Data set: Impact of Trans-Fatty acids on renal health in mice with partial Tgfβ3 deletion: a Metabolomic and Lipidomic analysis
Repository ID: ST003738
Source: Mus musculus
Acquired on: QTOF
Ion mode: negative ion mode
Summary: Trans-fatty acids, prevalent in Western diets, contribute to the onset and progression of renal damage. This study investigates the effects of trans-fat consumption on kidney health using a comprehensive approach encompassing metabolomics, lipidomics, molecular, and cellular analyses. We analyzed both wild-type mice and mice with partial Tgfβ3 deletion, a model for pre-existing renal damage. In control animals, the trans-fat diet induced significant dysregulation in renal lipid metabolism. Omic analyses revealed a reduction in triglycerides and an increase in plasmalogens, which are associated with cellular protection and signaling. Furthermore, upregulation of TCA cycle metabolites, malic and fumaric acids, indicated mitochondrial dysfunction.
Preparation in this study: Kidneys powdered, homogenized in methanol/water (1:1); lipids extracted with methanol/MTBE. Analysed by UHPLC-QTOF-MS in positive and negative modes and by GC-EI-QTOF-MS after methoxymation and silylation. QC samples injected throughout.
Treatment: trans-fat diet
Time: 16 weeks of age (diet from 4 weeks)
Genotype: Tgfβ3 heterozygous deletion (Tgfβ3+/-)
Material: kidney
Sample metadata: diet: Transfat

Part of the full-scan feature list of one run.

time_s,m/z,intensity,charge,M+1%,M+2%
130,256.934,1.5e3,1,30,-
130,467.916,9.7e2,-,-,-
131,538.315,1.5e3,-,-,-
133,299.259,2.0e3,-,-,-
133,310.986,9.1e2,-,-,-
134,533.023,2.0e3,-,-,-
134,279.233,1.5e3,-,-,-
134,632.317,1.2e3,-,-,-
134,151.894,1.1e3,-,-,-
134,311.962,8.6e2,-,-,-
135,430.006,2.0e3,-,-,-
135,551.086,1.2e3,-,-,-
135,656.318,1.2e3,-,-,-
135,262.913,9.1e2,-,-,-
136,281.968,1.2e3,-,-,-
136,405.193,1.1e3,-,-,-
136,242.979,8.4e2,-,-,-
137,362.237,1.2e3,-,-,-
137,184.002,8.6e2,-,-,-
138,154.991,1.4e3,-,-,-
139,592.265,2.5e3,1,33,-
139,624.202,1.2e3,-,-,-
139,369.012,1.1e3,-,-,-
139,119.010,1.0e3,-,-,-
139,346.056,9.4e2,-,-,-
141,152.994,1.2e3,-,-,-
141,645.201,1.1e3,-,-,-
142,520.386,1.4e3,-,-,-
142,600.202,1.4e3,-,-,-
144,544.268,2.6e3,1,28,-
145,552.310,2.8e3,1,36,-
145,680.317,1.3e3,-,-,-
146,305.216,2.4e3,-,-,-
146,378.081,8.8e2,-,-,-
147,97.932,8.4e2,-,-,-
148,353.207,2.0e3,-,-,-
148,459.275,9.9e2,-,-,-
148,310.985,8.8e2,-,-,-
149,528.309,2.6e3,1,41,-
149,712.403,1.6e3,1,33,-
149,310.965,1.6e3,-,-,-
149,152.901,9.2e2,-,-,-
150,680.378,1.2e3,1,42,-
150,221.969,8.7e2,-,-,-
151,209.928,8.7e2,-,-,-
152,255.943,1.2e3,-,-,-
153,513.310,2.2e3,1,29,-
154,407.188,2.3e3,-,-,-
154,568.324,1.4e3,-,-,-
154,68.996,8.4e2,-,-,-
155,483.273,2.9e3,1,31,-
155,557.336,1.2e3,-,-,-
157,526.294,1.9e3,1,34,-
158,582.341,2.3e3,1,36,-
158,520.266,1.7e3,-,-,-
158,624.352,1.7e3,-,-,-
158,292.983,9.9e2,-,-,-
158,720.409,8.9e2,-,-,-
159,509.289,2.5e3,1,30,-
159,591.349,1.2e3,-,-,-
159,552.202,1.0e3,-,-,-
160,638.367,1.4e3,1,50,-
160,734.143,8.7e2,-,-,-
161,255.233,2.4e3,-,-,-
161,182.955,8.3e2,-,-,-
162,670.394,2.5e3,1,36,-
162,417.212,1.7e3,-,-,-
162,235.926,1.6e3,-,-,-
162,239.905,1.5e3,-,-,-
164,236.951,1.1e3,-,-,-
165,685.254,1.2e3,-,-,-
167,592.300,1.2e3,-,-,-
168,567.350,2.2e3,1,34,-
168,752.435,1.3e3,-,-,-
169,608.320,2.7e3,1,37,-
169,352.860,1.7e3,-,-,-
169,285.926,8.4e2,-,-,-
170,526.294,2.6e3,1,35,-
170,460.283,2.1e3,1,26,-
170,339.988,2.1e3,-,-,-
170,253.920,1.5e3,-,-,-
171,311.963,8.6e2,-,-,-
172,239.907,1.1e3,-,-,-
172,401.975,9.4e2,-,-,-
173,355.987,1.7e3,1,24,-
173,367.231,9.9e2,-,-,-
174,594.341,2.0e3,-,-,-
175,498.192,1.4e3,-,-,-
175,152.898,1.2e3,-,-,-
175,666.362,1.2e3,-,-,-
175,319.232,9.1e2,-,-,-
176,608.355,2.5e3,1,43,-
178,239.904,1.2e3,-,-,-
178,255.941,9.8e2,-,-,-
179,546.281,1.8e3,-,-,-
179,202.929,9.4e2,-,-,-
179,650.367,9.3e2,-,-,-
179,262.859,9.0e2,-,-,-
179,682.393,8.9e2,-,-,-
179,128.932,8.6e2,-,-,-
180,281.249,1.9e3,-,-,-
180,664.383,1.2e3,1,41,-
181,271.228,2.2e3,-,-,-
181,363.177,8.8e2,-,-,-
183,639.396,9.1e2,-,-,-
183,136.863,8.3e2,-,-,-
184,552.330,1.0e3,-,-,-
185,353.205,2.0e3,-,-,-
185,666.397,1.8e3,-,-,-
185,698.424,1.7e3,1,46,-
189,262.857,9.9e2,-,-,-
191,496.269,2.6e3,-,-,-
191,506.326,1.5e3,-,-,-
192,528.310,1.6e3,1,40,-
192,218.867,8.4e2,-,-,-
193,431.976,8.4e2,-,-,-
194,474.192,1.7e3,-,-,-
194,423.252,1.4e3,-,-,-
195,610.373,1.9e3,1,31,-
195,785.408,9.7e2,-,-,-
195,706.428,8.5e2,-,-,-
196,152.994,9.2e2,-,-,-
197,438.298,1.2e3,-,-,-
198,365.237,2.4e3,1,27,22
200,226.967,1.0e3,-,-,-
201,432.279,1.5e3,-,-,-
202,715.368,1.1e3,-,-,-
202,243.889,8.5e2,-,-,-
203,729.383,2.7e3,1,43,-
204,389.194,1.6e3,-,-,-
204,578.347,1.5e3,-,-,-
205,149.908,1.7e3,-,-,-
205,253.217,1.3e3,-,-,-
205,430.166,1.1e3,-,-,-
205,399.149,9.1e2,-,-,-
206,415.193,1.0e3,-,-,-
206,221.974,9.4e2,-,-,-
206,445.240,9.0e2,-,-,-
207,297.243,1.2e3,-,-,-
207,738.455,1.0e3,-,-,-
208,474.192,1.7e3,-,-,-
209,281.967,1.1e3,-,-,-
209,152.901,9.3e2,-,-,-
210,236.951,1.0e3,-,-,-
210,420.845,9.7e2,-,-,-
210,634.372,8.5e2,-,-,-
210,155.989,8.3e2,-,-,-
212,409.263,1.5e3,-,-,-
212,151.895,1.0e3,-,-,-
216,180.899,1.5e3,-,-,-
216,652.383,1.3e3,1,43,-
216,466.330,1.1e3,-,-,-
216,522.284,1.0e3,-,-,-
218,473.308,1.1e3,-,-,-
218,453.290,8.4e2,-,-,-
219,806.216,1.9e3,1,71,25
219,471.255,1.1e3,-,-,-
219,221.969,9.7e2,-,-,-
219,850.953,9.6e2,-,-,-
220,490.179,1.5e3,-,-,-
220,194.923,8.8e2,-,-,-
220,445.251,8.4e2,-,-,-
221,594.341,1.6e3,1,33,-
221,225.004,1.2e3,-,-,-
223,352.860,1.4e3,-,-,-
224,209.928,8.7e2,-,-,-
225,283.008,1.0e3,-,-,-
226,596.356,1.9e3,1,30,-
229,578.346,1.5e3,1,43,-
229,395.220,9.9e2,-,-,-
230,666.398,2.3e3,-,-,-
230,580.234,1.2e3,-,-,-
230,95.953,9.0e2,-,-,-
230,463.210,8.6e2,-,-,-
231,473.283,1.6e3,-,-,-
232,283.264,3.0e3,1,22,-
232,548.297,2.5e3,1,34,-
232,371.221,1.6e3,-,-,-
232,684.411,9.2e2,1,44,-
232,625.234,8.7e2,-,-,-
233,439.209,1.4e3,-,-,-
233,437.213,8.7e2,-,-,-
233,433.191,8.5e2,-,-,-
234,415.211,3.0e3,-,-,-
234,480.182,1.6e3,-,-,-
234,413.213,1.4e3,-,-,-
234,449.164,1.3e3,-,-,-
234,409.191,1.1e3,-,-,-
234,347.220,1.0e3,-,-,-
234,494.160,1.0e3,-,-,-
234,389.209,9.7e2,-,-,-
234,465.207,9.6e2,-,-,-
235,456.181,2.0e3,1,40,-
235,441.208,1.8e3,-,-,-
235,470.160,1.7e3,1,29,-
235,425.164,1.7e3,-,-,-
235,698.424,1.2e3,1,51,-
235,618.217,1.0e3,1,60,-
235,491.185,8.4e2,-,-,-
236,150.964,8.8e2,-,-,-
